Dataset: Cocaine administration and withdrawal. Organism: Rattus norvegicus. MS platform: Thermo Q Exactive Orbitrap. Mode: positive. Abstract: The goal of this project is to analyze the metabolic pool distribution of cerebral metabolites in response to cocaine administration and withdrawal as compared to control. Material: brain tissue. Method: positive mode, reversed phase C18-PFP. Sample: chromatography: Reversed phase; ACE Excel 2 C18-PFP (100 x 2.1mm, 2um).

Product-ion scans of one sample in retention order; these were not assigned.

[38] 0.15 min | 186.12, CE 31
    169.03|1.000
    170.08|0.941
    167.06|0.827
    110.09|0.601
    168.24|0.576
    123.19|0.263
    142.88|0.219
    139.15|0.188
    157.14|0.187
    151.14|0.176

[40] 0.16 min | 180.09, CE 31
    163.18|1.000
    134.20|0.463
    133.11|0.441
    162.07|0.332
    161.27|0.157
    152.08|0.148
    138.15|0.140
    135.16|0.140
    151.05|0.103
    132.10|0.054

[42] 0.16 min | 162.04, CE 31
    144.00|1.000
    145.05|0.598
    119.10|0.388
    143.03|0.383
    132.09|0.188
    105.05|0.186
    117.13|0.182
    133.14|0.165
    115.10|0.128
    116.07|0.112

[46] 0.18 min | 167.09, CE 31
    149.10|1.000
    121.12|0.824
    120.11|0.488
    139.15|0.432
    138.14|0.218
    107.06|0.167
    123.09|0.166
    148.14|0.151
    125.13|0.145
    109.22|0.100

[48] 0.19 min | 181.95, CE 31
    134.14|1.000
    133.13|0.463
    135.12|0.385
    164.04|0.206
    163.29|0.136
    138.15|0.083
    136.06|0.073
    154.11|0.070
    105.15|0.033
    162.10|0.032

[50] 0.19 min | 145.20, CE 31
    85.14|1.000
    127.07|0.507
    86.11|0.060
    103.17|0.050
    99.16|0.042

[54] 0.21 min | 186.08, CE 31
    169.10|1.000
    170.10|0.915
    167.10|0.828
    168.26|0.587
    110.08|0.550
    150.95|0.245
    157.09|0.245
    123.15|0.232
    139.16|0.167
    143.02|0.155

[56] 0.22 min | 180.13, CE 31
    163.09|1.000
    134.16|0.595
    133.11|0.476
    162.08|0.307
    135.13|0.195
    152.17|0.147
    138.17|0.139
    161.21|0.080
    151.01|0.067
    164.07|0.039

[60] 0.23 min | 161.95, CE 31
    144.02|1.000
    145.05|0.481
    119.09|0.367
    143.04|0.362
    117.11|0.216
    132.02|0.183
    133.15|0.160
    87.19|0.131
    115.09|0.115
    116.11|0.109

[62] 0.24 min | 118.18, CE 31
    72.11|1.000
    100.07|0.345
    101.11|0.135
    90.13|0.111
    118.14|0.101
    99.06|0.077
    75.12|0.065
    59.17|0.037
    86.21|0.033
    76.14|0.031

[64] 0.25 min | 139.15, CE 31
    121.12|1.000
    83.19|0.092
    95.14|0.080
    81.19|0.045
    93.11|0.036
    111.12|0.026
    122.16|0.022

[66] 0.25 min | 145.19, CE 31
    85.12|1.000
    127.07|0.468
    86.20|0.058
    103.11|0.046
    99.08|0.034

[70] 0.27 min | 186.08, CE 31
    170.02|1.000
    169.10|0.954
    167.09|0.925
    168.31|0.648
    110.10|0.522
    157.02|0.270
    123.21|0.261
    142.96|0.234
    139.15|0.187
    151.10|0.169

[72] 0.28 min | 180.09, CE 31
    163.05|1.000
    134.14|0.427
    133.13|0.425
    162.02|0.277
    152.14|0.145
    138.21|0.136
    135.21|0.117
    161.09|0.081
    151.06|0.081
    132.18|0.045

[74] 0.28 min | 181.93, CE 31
    134.16|1.000
    133.16|0.486
    135.12|0.431
    163.99|0.282
    163.07|0.116
    138.16|0.083
    154.13|0.077
    136.12|0.050
    153.18|0.037
    165.06|0.036

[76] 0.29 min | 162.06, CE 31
    144.05|1.000
    145.06|0.771
    143.09|0.457
    119.06|0.376
    117.16|0.285
    132.10|0.250
    134.04|0.174
    105.14|0.166
    133.09|0.151
    115.16|0.135

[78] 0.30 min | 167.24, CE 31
    149.03|1.000
    121.12|0.945
    139.13|0.379
    150.10|0.320
    120.08|0.229
    123.06|0.208
    107.19|0.177
    138.17|0.165
    125.14|0.138
    140.20|0.114

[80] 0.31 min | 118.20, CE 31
    72.12|1.000
    100.11|0.365
    101.04|0.138
    90.08|0.137
    75.13|0.090
    118.18|0.085
    99.29|0.064
    58.16|0.047
    59.14|0.031
    86.22|0.030

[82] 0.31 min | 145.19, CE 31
    85.13|1.000
    127.07|0.463
    86.13|0.062
    99.17|0.046
    103.19|0.044

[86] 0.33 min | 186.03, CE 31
    169.04|1.000
    167.08|0.937
    170.01|0.883
    110.08|0.671
    168.19|0.543
    123.17|0.264
    157.12|0.242
    139.13|0.222
    151.06|0.178
    142.90|0.151

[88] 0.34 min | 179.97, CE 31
    163.07|1.000
    162.10|0.438
    133.13|0.311
    134.15|0.211
    152.12|0.176
    161.12|0.173
    151.00|0.117
    135.22|0.076
    132.20|0.068
    138.15|0.065

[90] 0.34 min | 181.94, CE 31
    134.14|1.000
    133.15|0.489
    135.12|0.427
    163.97|0.297
    163.08|0.130
    138.24|0.081
    154.16|0.078
    136.13|0.061
    152.98|0.040
    165.06|0.033

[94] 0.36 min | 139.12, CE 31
    121.08|1.000
    95.13|0.089
    83.13|0.081
    81.11|0.039
    111.11|0.036
    93.15|0.030
    122.14|0.022

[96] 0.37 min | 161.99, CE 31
    144.04|1.000
    145.04|0.387
    143.07|0.385
    119.01|0.262
    132.03|0.226
    117.07|0.185
    133.13|0.135
    105.11|0.124
    115.05|0.123
    116.11|0.116

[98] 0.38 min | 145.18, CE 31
    85.13|1.000
    127.05|0.489
    86.18|0.065
    103.13|0.050
    99.16|0.040

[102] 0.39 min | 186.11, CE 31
    169.08|1.000
    167.11|0.891
    170.09|0.874
    168.31|0.516
    110.10|0.508
    123.21|0.230
    157.14|0.224
    142.97|0.207
    139.09|0.194
    151.05|0.183

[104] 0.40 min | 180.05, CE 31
    163.08|1.000
    134.22|0.428
    133.10|0.348
    162.04|0.348
    152.16|0.154
    138.15|0.153
    151.03|0.124
    135.19|0.122
    160.99|0.113
    105.19|0.069

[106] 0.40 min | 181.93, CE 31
    134.17|1.000
    133.12|0.507
    135.11|0.412
    163.98|0.279
    163.10|0.128
    138.23|0.111
    154.13|0.101
    136.20|0.056
    152.99|0.042
    165.00|0.040

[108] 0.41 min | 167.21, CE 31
    121.14|1.000
    149.06|0.989
    139.14|0.434
    150.08|0.313
    120.12|0.300
    123.15|0.190
    147.94|0.181
    125.11|0.178
    107.14|0.163
    105.08|0.151

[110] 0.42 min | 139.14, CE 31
    121.11|1.000
    83.12|0.084
    95.14|0.070
    93.08|0.043
    81.14|0.040
    122.16|0.028
    111.16|0.027
    97.15|0.021

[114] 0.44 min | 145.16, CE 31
    85.14|1.000
    127.09|0.447
    86.10|0.058
    103.12|0.046
    99.21|0.032

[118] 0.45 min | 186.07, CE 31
    169.99|1.000
    169.02|0.954
    167.06|0.829
    110.18|0.612
    168.20|0.551
    123.22|0.218
    139.14|0.207
    157.13|0.199
    151.17|0.167
    143.02|0.157

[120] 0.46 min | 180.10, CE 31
    163.05|1.000
    134.11|0.519
    133.14|0.441
    162.01|0.285
    152.07|0.154
    135.11|0.151
    138.16|0.128
    161.07|0.097
    151.03|0.074
    164.20|0.048

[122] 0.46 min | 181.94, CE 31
    134.13|1.000
    133.12|0.444
    135.13|0.398
    164.01|0.224
    163.15|0.128
    138.14|0.089
    154.20|0.076
    136.09|0.069
    162.00|0.036
    165.08|0.032

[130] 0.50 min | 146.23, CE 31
    129.15|1.000
    72.13|0.502
    75.21|0.242
    85.11|0.136
    112.15|0.122
    127.08|0.074
    58.22|0.033
    136.62|0.030
    86.12|0.028

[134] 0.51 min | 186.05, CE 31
    170.03|1.000
    169.09|1.000
    167.09|0.938
    168.28|0.646
    110.06|0.585
    123.10|0.260
    157.09|0.218
    151.06|0.214
    139.12|0.207
    143.13|0.189

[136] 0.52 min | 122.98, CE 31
    81.09|1.000
    105.12|0.988
    95.17|0.503
    79.10|0.243
    57.22|0.221
    67.17|0.152
    104.33|0.139
    94.18|0.129
    113.15|0.057
    114.74|0.049

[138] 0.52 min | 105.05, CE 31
    87.16|1.000

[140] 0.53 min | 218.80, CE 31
    200.98|1.000
    218.85|0.060

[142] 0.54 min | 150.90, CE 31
    132.92|1.000
    107.07|0.110
    123.11|0.067
    109.18|0.058

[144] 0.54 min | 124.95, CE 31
    115.14|1.000
    85.07|0.717
    98.18|0.273
    81.08|0.238
    97.05|0.233
    115.83|0.221
    82.24|0.161
    108.21|0.141
    106.05|0.094
    80.14|0.092

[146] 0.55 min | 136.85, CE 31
    118.04|1.000
    119.07|0.227
    108.14|0.155
    95.22|0.130
    93.12|0.117
    109.10|0.112
    81.19|0.108
    127.86|0.056
    117.13|0.050
    91.11|0.036

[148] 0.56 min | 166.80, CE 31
    149.04|1.000
    121.19|0.312
    148.23|0.241
    139.06|0.235
    120.02|0.227
    136.70|0.215
    123.11|0.197
    138.14|0.144
    134.97|0.122
    157.48|0.093

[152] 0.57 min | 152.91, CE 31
    135.04|1.000
    143.67|0.561
    134.16|0.235
    109.11|0.200
    108.12|0.152
    125.07|0.134
    121.10|0.092
    107.10|0.092
    95.17|0.091
    124.12|0.090

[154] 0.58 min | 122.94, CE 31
    104.96|1.000
    81.20|0.247
    95.19|0.181
    79.09|0.065
    104.29|0.052
    123.03|0.039
    114.80|0.038
    67.07|0.030
    94.15|0.029

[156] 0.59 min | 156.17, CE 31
    110.13|1.000
    111.10|0.025

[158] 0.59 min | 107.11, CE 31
    89.03|1.000
    88.16|0.050
    79.04|0.041
    107.06|0.031
    87.33|0.022

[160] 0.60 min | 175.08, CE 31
    158.17|1.000
    157.15|0.880
    116.10|0.559
    60.18|0.489
    130.12|0.488
    70.20|0.068
    112.15|0.049
    114.17|0.023

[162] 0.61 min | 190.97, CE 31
    122.94|1.000

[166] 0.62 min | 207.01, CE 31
    122.93|1.000

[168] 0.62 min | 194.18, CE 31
    124.98|1.000
    126.13|0.075
    126.94|0.065
    176.19|0.065
    123.05|0.035

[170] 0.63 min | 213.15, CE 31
    196.04|1.000
    195.15|0.169

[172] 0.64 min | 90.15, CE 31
    72.05|1.000

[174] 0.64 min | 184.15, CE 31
    86.15|1.000
    125.00|0.259
    60.21|0.122
    87.21|0.052
    166.16|0.039
    71.20|0.022

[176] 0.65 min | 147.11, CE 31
    130.08|1.000

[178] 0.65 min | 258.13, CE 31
    104.12|1.000

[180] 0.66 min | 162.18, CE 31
    103.09|1.000
    60.14|0.975
    102.22|0.341
    85.07|0.061
    61.21|0.036
    104.14|0.031

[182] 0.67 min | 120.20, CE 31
    102.06|1.000
    74.10|0.965

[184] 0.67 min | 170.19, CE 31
    78.09|1.000
    72.12|0.937
    152.05|0.797
    74.06|0.359
    150.98|0.110
    153.14|0.064
    134.11|0.059
    56.18|0.048
    79.12|0.043
    102.15|0.037

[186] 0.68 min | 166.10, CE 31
    75.07|1.000
    149.02|0.731
    74.10|0.348
    147.92|0.072
    56.13|0.066
    131.03|0.060
    102.15|0.046
    119.94|0.029

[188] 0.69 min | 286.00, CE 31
    268.00|1.000

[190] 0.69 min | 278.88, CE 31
    260.93|1.000
    243.04|0.174
    221.32|0.096
    145.12|0.038
    244.12|0.035
    205.02|0.032
    226.16|0.029
    225.04|0.024
    203.04|0.022

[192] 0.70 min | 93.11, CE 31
    75.22|1.000
    57.13|0.083

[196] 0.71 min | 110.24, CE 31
    93.08|1.000
    101.23|0.061
    82.09|0.038
    81.25|0.024
    67.30|0.020

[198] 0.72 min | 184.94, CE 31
    93.10|1.000
    75.16|0.035
    86.15|0.021

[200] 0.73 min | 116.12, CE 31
    70.07|1.000

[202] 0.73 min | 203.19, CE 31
    158.14|1.000
    116.10|0.571
    88.12|0.344
    159.17|0.068
    115.13|0.050
    70.13|0.050
    172.09|0.041
    185.14|0.040
    133.15|0.040
    117.16|0.027

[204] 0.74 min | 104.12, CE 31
    86.12|1.000
    58.15|0.238

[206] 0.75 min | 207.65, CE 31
    189.17|1.000
    190.11|0.870
    162.16|0.669
    161.33|0.463
    88.09|0.386
    179.08|0.293
    171.10|0.291
    133.09|0.280
    180.02|0.229
    127.16|0.214

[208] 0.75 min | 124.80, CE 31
    97.12|1.000
    107.08|0.746
    82.09|0.462
    96.18|0.431
    106.00|0.372
    68.02|0.280
    108.23|0.256
    83.18|0.213
    78.85|0.116
    81.11|0.115

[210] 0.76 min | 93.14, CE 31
    75.16|1.000
    57.12|0.066

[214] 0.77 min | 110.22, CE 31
    93.06|1.000
    101.22|0.186
    82.15|0.036
    67.23|0.035

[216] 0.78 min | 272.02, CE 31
    254.89|1.000
    93.16|0.056

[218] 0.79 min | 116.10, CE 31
    70.11|1.000

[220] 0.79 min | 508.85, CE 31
    254.98|1.000
    416.46|0.305
    346.17|0.155
    254.25|0.114
    324.80|0.087
    417.22|0.071
    381.74|0.039
    347.09|0.038
    480.27|0.036
    371.24|0.031

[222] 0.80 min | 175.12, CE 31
    112.08|1.000
    129.04|0.814
    157.16|0.259
    158.18|0.040
    115.20|0.029
    70.18|0.027
    116.16|0.026
    139.92|0.021

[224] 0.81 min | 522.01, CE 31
    486.63|1.000
    324.90|0.633
    504.62|0.103
    485.73|0.101
    342.72|0.061

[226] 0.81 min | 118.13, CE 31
    101.08|1.000
    100.25|0.227

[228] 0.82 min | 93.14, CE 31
    75.06|1.000
    57.14|0.091

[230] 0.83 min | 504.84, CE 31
    324.91|1.000
    486.51|0.651
    282.16|0.613
    417.16|0.423
    372.27|0.399
    251.15|0.380
    297.04|0.324
    487.32|0.323
    283.25|0.303
    495.07|0.285

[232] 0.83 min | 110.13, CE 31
    93.13|1.000
    67.11|0.076
    81.14|0.073
    68.21|0.047
    82.14|0.040
    110.11|0.021

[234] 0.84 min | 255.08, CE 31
    123.10|1.000

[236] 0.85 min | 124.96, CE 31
    107.11|1.000
    97.05|0.539
    106.12|0.286
    108.21|0.173
    81.20|0.152
    96.05|0.119
    68.09|0.115
    98.25|0.102
    83.09|0.088
    125.13|0.072

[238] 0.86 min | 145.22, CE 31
    85.14|1.000
    127.06|0.605
    99.12|0.069
    86.14|0.059
    103.07|0.047

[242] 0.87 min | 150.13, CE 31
    132.07|1.000
    150.11|0.856
    123.03|0.654
    131.23|0.505
    133.23|0.418
    109.10|0.248
    103.11|0.214
    121.22|0.129
    84.95|0.107
    107.03|0.096

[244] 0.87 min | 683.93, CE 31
    486.85|1.000
    324.90|0.925
    648.70|0.607
    666.92|0.596
    486.20|0.495
    666.21|0.312
    429.02|0.264
    648.06|0.124
    341.16|0.055
    489.25|0.048

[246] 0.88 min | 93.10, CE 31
    75.16|1.000
    57.11|0.079

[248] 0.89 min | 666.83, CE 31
    585.89|1.000
    657.80|0.718
    565.79|0.488
    475.44|0.330
    649.51|0.298
    324.86|0.186
    486.60|0.186
    648.40|0.163
    533.60|0.146
    554.28|0.073

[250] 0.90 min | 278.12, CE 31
    260.10|1.000

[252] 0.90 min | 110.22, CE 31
    93.10|1.000
    81.10|0.109
    67.10|0.090
    82.17|0.072
    83.13|0.061
    68.01|0.047
    94.15|0.033

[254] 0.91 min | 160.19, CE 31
    101.05|1.000
    60.13|0.754
    83.01|0.071
    102.16|0.043
    55.15|0.024

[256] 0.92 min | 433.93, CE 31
    416.74|1.000
    255.01|0.325
    324.86|0.235
    353.24|0.079
    415.52|0.066
    416.12|0.057
    254.35|0.039

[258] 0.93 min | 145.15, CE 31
    85.12|1.000
    127.07|0.579
    86.07|0.058
    99.09|0.055
    103.10|0.046

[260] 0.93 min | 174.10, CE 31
    114.07|1.000
    155.85|0.131
    70.12|0.052
    112.14|0.046
    155.19|0.035

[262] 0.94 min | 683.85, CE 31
    486.84|1.000
    324.83|0.775
    648.66|0.703
    486.09|0.405
    666.77|0.143
    429.07|0.061
    504.78|0.060
    343.16|0.042
    484.75|0.041
    567.98|0.040

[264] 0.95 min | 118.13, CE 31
    72.13|1.000

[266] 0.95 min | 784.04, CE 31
    324.90|1.000
    486.66|0.827
    648.72|0.139
    485.73|0.089
    504.68|0.070
    666.83|0.069
    289.05|0.055
    271.00|0.049

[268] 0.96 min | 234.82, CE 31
    118.07|1.000
    217.07|0.076
    179.20|0.030
    216.28|0.026
    72.14|0.022

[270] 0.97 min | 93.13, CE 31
    75.13|1.000
    74.06|0.062

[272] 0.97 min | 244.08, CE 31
    112.17|1.000

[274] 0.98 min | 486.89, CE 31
    244.12|1.000

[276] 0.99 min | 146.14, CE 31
    128.14|1.000
    87.10|0.813
    104.08|0.713
    129.04|0.449
    85.12|0.267
    86.12|0.260
    127.08|0.175
    60.16|0.137
    88.13|0.027
    105.04|0.027

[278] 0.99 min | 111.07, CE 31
    84.18|1.000
    83.13|0.924
    94.24|0.477
    82.07|0.444
    93.45|0.346
    68.15|0.254
    69.01|0.224
    111.17|0.178
    55.25|0.099
    67.06|0.055

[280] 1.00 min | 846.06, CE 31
    648.68|1.000
    486.50|0.703
    324.94|0.459
    810.34|0.444
    828.85|0.295
    666.58|0.294
    726.22|0.232
    612.88|0.154
    670.20|0.119
    649.33|0.095

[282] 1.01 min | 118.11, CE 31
    72.09|1.000

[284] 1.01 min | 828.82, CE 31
    486.24|1.000
    746.17|0.605
    811.35|0.427
    730.91|0.358
    608.94|0.333
    648.87|0.284
    767.20|0.279
    486.96|0.264
    648.06|0.248
    324.63|0.203

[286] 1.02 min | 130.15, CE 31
    84.12|1.000
    112.05|0.598
    85.06|0.023
    111.19|0.022

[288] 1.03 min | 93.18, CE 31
    75.15|1.000
    57.09|0.113

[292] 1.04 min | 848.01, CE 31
    434.21|1.000
    758.27|0.598
    767.25|0.485
    828.81|0.382
    829.82|0.379
    811.75|0.318
    649.83|0.214
    667.94|0.202
    686.21|0.196
    344.10|0.176

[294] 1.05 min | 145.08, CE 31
    85.11|1.000
    127.05|0.517
    86.09|0.066
    103.14|0.050
    99.13|0.046

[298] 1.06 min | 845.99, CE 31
    828.51|1.000
    810.82|0.869
    430.92|0.490
    648.81|0.484
    666.62|0.398
    511.12|0.178
    486.45|0.135
    325.26|0.131
    275.12|0.124
    326.98|0.094

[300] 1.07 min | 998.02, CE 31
    486.80|1.000
    324.92|0.764
    648.77|0.567
    486.02|0.214
    810.76|0.155
    648.13|0.125
    828.71|0.075
    666.91|0.066
    666.26|0.051
    504.71|0.044

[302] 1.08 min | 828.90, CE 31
    648.60|1.000
    486.21|0.941
    325.07|0.895
    486.95|0.775
    810.19|0.562
    504.77|0.369
    666.97|0.203
    649.34|0.123
    288.89|0.120
    811.02|0.114

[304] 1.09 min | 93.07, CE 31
    75.11|1.000
    57.08|0.122

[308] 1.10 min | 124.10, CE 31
    124.08|1.000
    106.03|0.031
    97.18|0.024
    81.05|0.023
    95.17|0.016
    77.97|0.011

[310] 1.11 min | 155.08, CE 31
    137.09|1.000
    138.09|0.797
    108.12|0.283
    109.12|0.241
    107.11|0.074
    136.08|0.052

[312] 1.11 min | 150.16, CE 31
    133.06|1.000
    104.09|0.325
    134.13|0.025

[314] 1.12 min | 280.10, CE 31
    262.13|1.000
